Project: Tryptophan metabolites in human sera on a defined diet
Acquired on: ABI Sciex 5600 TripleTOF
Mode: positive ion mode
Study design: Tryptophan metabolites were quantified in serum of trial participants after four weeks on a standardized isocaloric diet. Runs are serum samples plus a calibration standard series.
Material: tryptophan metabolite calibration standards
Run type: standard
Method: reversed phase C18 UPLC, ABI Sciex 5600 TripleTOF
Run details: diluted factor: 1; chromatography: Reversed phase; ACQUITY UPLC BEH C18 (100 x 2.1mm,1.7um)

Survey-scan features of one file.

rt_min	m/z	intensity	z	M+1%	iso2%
7.71	246.892	8.6e1	-	-	-
7.71	135.092	6.7e1	-	-	-
7.75	125.108	1.2e2	-	-	-
7.75	209.143	9.0e1	-	-	-
7.75	143.049	7.2e1	-	-	-
7.75	124.050	5.8e1	-	-	-
7.75	177.074	5.8e1	-	-	-
7.75	56.015	4.6e1	-	-	-
7.75	70.070	3.7e1	-	-	-
7.78	98.992	1.6e2	-	-	-
7.78	151.938	1.5e2	-	-	-
7.78	141.106	1.4e2	-	-	-
7.78	151.127	1.4e2	-	-	-
7.78	104.964	1.4e2	-	-	-
7.78	102.962	1.4e2	-	-	-
7.78	132.078	1.1e2	-	-	-
7.78	153.071	9.9e1	-	-	-
7.82	97.962	2.0e2	-	-	-
7.82	115.096	6.5e1	-	-	-
7.82	98.069	6.3e1	-	-	-
7.82	161.112	5.7e1	-	-	-
7.82	53.942	5.6e1	-	-	-
7.82	87.051	4.9e1	-	-	-
7.82	127.125	4.4e1	-	-	-
7.82	113.071	4.0e1	-	-	-
7.82	69.014	3.7e1	-	-	-
7.86	181.106	2.4e2	-	-	-
7.86	141.998	9.3e1	-	-	-
7.86	91.020	8.1e1	-	-	-
7.86	96.053	7.6e1	-	-	-
7.94	247.921	2.1e2	-	-	-
7.94	229.170	2.0e2	-	-	-
7.94	195.143	1.9e2	-	-	-
7.94	87.951	1.9e2	-	-	-
7.94	229.241	1.7e2	-	-	-
7.94	131.964	1.7e2	-	-	-
7.94	393.348	1.6e2	-	-	-
7.94	158.099	1.6e2	-	-	-
7.94	165.108	1.5e2	-	-	-
7.94	139.090	1.5e2	-	-	-
7.94	218.953	1.5e2	-	-	-
7.94	185.112	1.4e2	-	-	-
7.94	223.935	1.4e2	-	-	-
7.94	163.131	1.4e2	-	-	-
7.94	215.997	1.2e2	-	-	-
7.94	169.141	1.1e2	-	-	-
7.94	182.100	1.1e2	-	-	-
7.94	271.295	1.0e2	-	-	-
7.94	145.050	1.0e2	-	-	-
7.94	237.966	1.0e2	-	-	-
7.94	143.949	9.9e1	-	-	-
7.94	302.177	9.2e1	-	-	-
7.94	224.097	8.9e1	-	-	-
7.94	105.079	8.8e1	-	-	-
7.94	140.975	8.2e1	-	-	-
7.94	150.042	8.1e1	-	-	-
7.94	184.981	8.1e1	-	-	-
7.94	167.122	6.9e1	-	-	-
7.94	115.062	6.0e1	-	-	-
7.98	137.075	9.6e1	-	-	-
7.98	153.143	8.6e1	-	-	-
7.98	185.007	7.6e1	-	-	-
7.98	105.964	6.8e1	-	-	-
8.01	355.154	1.7e2	-	-	-
8.01	358.248	1.3e2	-	-	-
8.01	172.113	1.3e2	-	-	-
8.01	218.133	1.2e2	-	-	-
8.01	126.070	9.2e1	-	-	-
8.01	166.105	8.7e1	-	-	-
8.01	127.988	8.1e1	-	-	-
8.01	290.896	7.5e1	-	-	-
8.01	121.075	6.9e1	-	-	-
8.01	137.110	6.4e1	-	-	-
8.05	188.076	9.0e1	-	-	-
8.05	86.948	6.6e1	-	-	-
8.05	239.265	5.4e1	-	-	-
8.05	144.973	4.8e1	-	-	-
8.09	195.122	2.2e2	-	-	-
8.09	212.906	1.6e2	-	-	-
8.09	186.005	1.4e2	-	-	-
8.09	133.043	1.4e2	-	-	-
8.09	155.123	1.4e2	-	-	-
8.09	261.161	1.3e2	-	-	-
8.09	181.143	1.0e2	-	-	-
8.09	160.978	9.5e1	-	-	-
8.09	168.126	7.8e1	-	-	-
8.09	112.085	6.9e1	-	-	-
8.09	121.077	5.7e1	-	-	-
8.13	86.067	1.1e2	-	-	-
8.13	199.116	9.0e1	-	-	-
8.13	144.996	8.7e1	-	-	-
8.13	158.133	8.2e1	-	-	-
8.13	119.098	7.6e1	-	-	-
8.13	67.031	6.6e1	-	-	-
8.17	149.107	2.1e2	-	-	-
8.17	135.129	1.4e2	-	-	-
8.17	75.050	1.3e2	-	-	-
8.17	114.066	1.2e2	-	-	-
8.17	127.973	1.1e2	-	-	-
8.17	381.327	1.1e2	-	-	-
8.21	207.124	7.4e1	-	-	-
8.28	146.074	8.6e1	-	-	-
8.28	253.209	8.1e1	-	-	-
8.28	241.131	7.8e1	-	-	-
8.28	113.070	3.9e1	-	-	-
8.32	102.961	2.0e2	-	-	-
8.32	171.097	1.9e2	-	-	-
8.32	147.128	1.5e2	-	-	-
8.32	351.347	1.5e2	-	-	-
8.32	139.053	1.4e2	-	-	-
8.32	201.031	1.3e2	-	-	-
8.32	122.071	1.2e2	-	-	-
8.32	99.052	1.2e2	-	-	-
8.32	124.051	9.9e1	-	-	-
8.32	116.937	9.6e1	-	-	-
8.32	138.068	9.3e1	-	-	-
8.32	86.103	8.7e1	-	-	-
8.32	197.138	8.3e1	-	-	-
8.32	175.059	7.8e1	-	-	-
8.32	91.019	7.1e1	-	-	-
8.32	172.116	6.5e1	-	-	-
8.32	138.143	5.8e1	-	-	-
8.32	370.885	3.9e1	-	-	-
8.36	183.124	6.8e1	-	-	-
8.47	104.962	6.9e1	-	-	-
8.51	87.948	1.5e2	-	-	-
8.51	189.983	1.2e2	-	-	-
8.51	327.118	1.0e2	-	-	-
8.51	143.122	7.1e1	-	-	-
8.51	257.277	5.0e1	-	-	-
8.51	137.977	4.7e1	-	-	-
8.55	275.923	2.1e2	-	-	-
8.55	227.165	2.0e2	-	-	-
8.55	196.909	1.9e2	-	-	-
8.55	358.246	1.9e2	-	-	-
8.55	157.101	1.9e2	-	-	-
8.55	255.157	1.8e2	-	-	-
8.55	115.950	1.8e2	-	-	-
8.55	253.211	1.7e2	-	-	-
8.55	225.283	1.7e2	-	-	-
8.55	383.344	1.7e2	-	-	-
8.55	143.951	1.6e2	-	-	-
8.55	235.158	1.6e2	-	-	-
8.55	141.084	1.5e2	-	-	-
8.55	91.513	1.4e2	-	-	-
8.55	139.976	1.4e2	-	-	-
8.55	371.360	1.3e2	-	-	-
8.55	246.891	1.2e2	-	-	-
8.55	270.312	1.2e2	-	-	-
8.55	223.158	1.2e2	-	-	-
8.55	218.954	1.2e2	-	-	-
8.55	153.071	1.1e2	-	-	-
8.55	201.099	9.8e1	-	-	-
8.55	214.920	9.4e1	-	-	-
8.55	151.091	9.2e1	-	-	-
8.55	146.947	9.0e1	-	-	-
8.55	225.938	8.2e1	-	-	-
8.55	181.146	7.3e1	-	-	-
8.55	311.187	7.0e1	-	-	-
8.55	393.350	5.9e1	-	-	-
8.55	105.043	5.1e1	-	-	-
8.55	95.980	4.8e1	-	-	-
8.59	68.998	1.1e2	-	-	-
8.59	79.005	1.0e2	-	-	-
8.59	112.086	6.3e1	-	-	-
8.59	178.140	6.1e1	-	-	-
8.59	211.164	5.5e1	-	-	-
8.59	160.115	5.0e1	-	-	-
8.66	181.106	1.6e2	-	-	-
8.66	225.139	1.3e2	-	-	-
8.66	219.130	8.7e1	-	-	-
8.66	145.064	7.6e1	-	-	-
8.66	110.987	7.3e1	-	-	-
8.66	133.114	5.1e1	-	-	-
8.70	212.904	2.3e2	-	-	-
8.70	177.183	1.8e2	-	-	-
8.70	223.934	1.8e2	-	-	-
8.70	137.075	1.6e2	-	-	-
8.70	135.094	1.4e2	-	-	-
8.70	223.195	1.3e2	-	-	-
8.70	143.048	1.3e2	-	-	-
8.70	86.948	1.2e2	-	-	-
8.70	193.105	1.2e2	-	-	-
8.70	101.069	1.1e2	-	-	-
8.70	81.059	1.0e2	-	-	-
8.70	169.144	9.6e1	-	-	-
8.70	109.075	9.3e1	-	-	-
8.70	241.913	9.2e1	-	-	-
8.70	104.966	9.1e1	-	-	-
8.70	261.160	8.4e1	-	-	-
8.70	215.915	7.6e1	-	-	-
8.70	259.044	7.2e1	-	-	-
8.70	138.067	5.2e1	-	-	-
8.74	61.011	1.2e2	-	-	-
8.74	218.136	1.1e2	-	-	-
8.74	74.065	8.9e1	-	-	-
8.78	268.135	1.7e2	-	-	-
8.78	158.171	1.5e2	-	-	-
8.78	233.105	1.3e2	-	-	-
8.78	193.939	1.2e2	-	-	-
